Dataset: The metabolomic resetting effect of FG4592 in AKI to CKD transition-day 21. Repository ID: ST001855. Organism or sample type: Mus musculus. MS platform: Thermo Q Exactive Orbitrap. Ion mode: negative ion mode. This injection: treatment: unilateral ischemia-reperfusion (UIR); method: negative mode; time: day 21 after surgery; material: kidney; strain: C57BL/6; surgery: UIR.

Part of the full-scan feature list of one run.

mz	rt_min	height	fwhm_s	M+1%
310.931	9.27	2.8e4	34	-
149.987	9.27	2.5e4	6	-
185.117	9.28	5.4e4	12	-
327.136	9.28	5.6e4	7	-
134.046	9.29	5.1e5	3	-
125.899	9.29	3.9e4	8	-
135.893	9.30	2.4e5	3	8
301.202	9.30	2.9e4	8	-
343.140	9.31	1.2e5	4	14
333.111	9.32	3.3e4	5	-
297.135	9.32	2.9e4	3	-
321.044	9.33	3.9e4	5	-
420.124	9.33	3.2e4	4	-
155.009	9.33	2.4e4	22	-
194.066	9.33	2.3e4	12	-
135.893	9.35	2.5e5	5	-
134.046	9.36	4.9e5	4	-
250.018	9.36	2.8e4	11	-
152.045	9.36	2.7e4	23	-
150.000	9.36	2.6e4	3	-
190.050	9.36	2.3e4	9	-
408.167	9.38	5.5e4	4	-
218.986	9.38	3.6e4	13	-
152.070	9.38	2.7e4	54	-
286.912	9.39	2.5e4	26	-
134.023	9.40	2.7e4	15	-
269.122	9.40	2.6e4	3	-
118.050	9.41	2.2e5	14	-
384.149	9.41	6.9e4	4	-
239.129	9.42	6.3e4	5	-
315.040	9.42	3.4e4	6	-
138.889	9.42	2.7e4	43	-
166.993	9.42	2.7e4	67	-
135.970	9.43	2.7e5	47	-
125.899	9.43	3.4e4	6	-
252.034	9.43	3.2e4	4	-
134.046	9.43	5.4e5	7	-
135.893	9.43	2.5e5	6	-
268.065	9.43	1.4e5	4	-
242.176	9.45	3.8e5	10	16
161.913	9.45	3.1e4	40	-
569.334	9.45	2.9e4	7	-
382.133	9.46	3.5e4	4	-
121.943	9.46	2.5e4	30	-
264.093	9.46	2.8e4	4	-
333.111	9.46	2.5e4	4	-
291.164	9.47	2.5e4	24	-
170.832	9.47	2.4e4	27	-
136.998	9.48	2.5e5	20	-
132.899	9.48	1.4e5	54	-
297.135	9.48	3.1e4	7	-
150.041	9.48	2.5e4	8	-
244.155	9.49	8.7e4	3	-
273.884	9.49	4.7e4	32	-
125.899	9.49	3.2e4	2	-
385.271	9.49	2.7e4	4	-
238.913	9.49	2.5e4	42	-
150.000	9.49	2.5e4	5	-
583.361	9.49	2.5e4	9	-
470.857	9.49	2.4e4	4	-
134.046	9.50	5.4e5	4	-
237.113	9.50	7.5e4	6	-
343.140	9.50	3.4e4	6	-
313.931	9.50	2.8e4	38	-
207.138	9.51	4.7e4	4	-
223.133	9.51	2.8e4	4	-
278.982	9.51	2.5e4	6	-
118.050	9.52	2.5e5	8	-
201.124	9.52	2.4e4	46	-
183.004	9.53	1.1e5	6	-
125.899	9.53	2.8e4	3	-
183.076	9.53	2.4e4	22	-
146.965	9.53	2.7e5	52	-
132.055	9.53	2.4e4	83	-
151.025	9.54	3.1e5	23	-
153.066	9.54	2.8e4	86	-
255.881	9.54	2.6e4	25	-
386.970	9.55	6.7e4	38	-
250.054	9.55	5.2e4	4	-
159.055	9.55	2.6e4	6	-
116.070	9.55	6.1e5	4	-
137.890	9.55	9.5e4	53	-
187.133	9.55	9.1e4	34	-
514.285	9.55	4.8e4	4	47
286.095	9.55	4.1e4	3	-
173.956	9.55	2.4e4	8	-
116.034	9.56	2.5e5	164	-
125.899	9.56	3.3e4	5	-
217.029	9.56	2.8e4	45	-
353.234	9.57	4.0e4	7	-
176.010	9.57	2.4e4	87	-
118.028	9.57	2.3e4	6	-
380.158	9.58	3.1e4	3	-
116.070	9.59	5.8e5	2	-
134.046	9.59	5.7e5	7	-
137.023	9.59	3.3e5	55	-
135.893	9.59	3.0e5	6	8
135.970	9.59	2.8e5	22	-
241.073	9.59	2.8e5	4	15
130.050	9.59	2.6e5	22	-
353.034	9.59	2.3e5	5	17
236.096	9.59	2.2e5	4	13
129.018	9.59	2.0e5	28	-
384.149	9.59	1.1e5	4	29
177.902	9.59	1.0e5	46	-
269.122	9.59	3.7e4	3	-
169.833	9.59	3.5e4	32	-
211.046	9.59	3.0e4	4	-
178.025	9.59	2.5e4	39	-
155.864	9.59	2.4e4	12	-
221.081	9.59	1.3e5	7	-
370.232	9.59	6.9e4	8	-
167.836	9.59	3.8e4	20	-
145.069	9.59	2.4e4	13	-
377.071	9.61	6.0e5	8	22
269.140	9.61	2.4e4	15	-
308.993	9.62	1.0e5	39	-
230.986	9.62	9.7e4	6	-
150.888	9.62	9.5e4	45	-
294.983	9.62	5.8e4	6	-
174.022	9.62	2.8e4	6	-
150.000	9.62	2.6e4	3	-
369.229	9.63	2.7e5	9	-
432.224	9.64	4.4e4	9	-
195.077	9.64	2.5e4	17	-
310.931	9.64	2.3e4	8	-
136.998	9.65	2.3e5	3	-
125.899	9.65	3.4e4	4	-
180.029	9.66	2.6e4	21	-
124.050	9.66	2.6e4	9	-
220.082	9.66	2.5e4	6	-
117.018	9.66	2.9e5	12	-
253.145	9.67	2.7e5	10	-
135.893	9.67	2.6e5	5	-
309.993	9.68	2.8e4	21	-
369.967	9.68	2.4e4	16	-
193.090	9.68	1.0e5	4	-
275.097	9.69	1.3e5	5	18
118.898	9.69	6.2e4	47	-
177.095	9.69	3.6e4	4	-
152.885	9.70	3.2e4	31	-
204.946	9.70	3.1e4	2	-
583.361	9.71	4.1e4	11	-
303.083	9.71	3.0e4	9	-
125.899	9.71	3.8e4	9	-
151.025	9.72	3.0e5	9	-
137.023	9.72	2.9e5	9	-
209.154	9.72	1.1e5	9	-
314.198	9.72	4.1e4	10	-
188.092	9.72	2.4e4	11	-
254.148	9.73	4.4e4	10	-
115.943	9.73	2.7e4	22	-
512.269	9.73	2.7e4	4	-
319.176	9.74	7.8e4	3	-
136.039	9.75	1.1e5	388	-
238.145	9.75	5.7e4	4	-
134.046	9.76	5.5e5	7	-
112.014	9.76	5.1e4	213	-
149.987	9.76	2.6e4	33	-
226.144	9.77	6.9e4	5	-
275.187	9.77	2.5e4	2	-
94.028	9.79	2.6e4	23	-
241.144	9.80	3.7e4	23	-
116.070	9.82	6.2e5	11	-
149.034	9.82	9.2e4	4	-
268.947	9.82	3.1e4	3	-
266.951	9.82	3.0e4	2	-
150.000	9.82	2.6e4	6	-
288.953	9.83	2.7e4	13	-
145.998	9.83	2.5e4	13	-
144.044	9.84	6.3e5	2	-
134.046	9.84	5.5e5	9	-
125.899	9.84	4.7e4	12	-
152.028	9.84	2.7e4	8	-
150.018	9.84	2.3e4	11	-
344.154	9.84	8.9e4	6	23
301.120	9.84	3.1e4	3	-
238.145	9.84	2.7e4	2	-
117.018	9.85	2.6e5	5	-
135.970	9.87	2.5e5	3	-
400.999	9.87	7.0e4	36	31
232.924	9.87	4.1e4	29	-
116.024	9.87	2.4e4	30	-
145.069	9.87	2.4e4	9	-
383.211	9.89	2.8e4	6	-
137.023	9.90	3.3e5	10	-
135.970	9.90	2.4e5	4	-
241.039	9.90	5.8e4	3	-
529.339	9.90	3.1e4	5	-
223.028	9.91	1.1e5	4	-
136.014	9.91	3.1e4	13	-
182.988	9.91	2.7e4	30	-
316.948	9.91	2.7e4	22	-
150.041	9.91	2.6e4	3	-
174.022	9.91	2.5e4	25	-
349.206	9.93	3.8e4	12	-
325.202	9.93	3.2e4	23	-
327.182	9.93	2.8e4	4	-
230.986	9.93	2.7e4	11	-
206.067	9.93	2.6e4	13	-
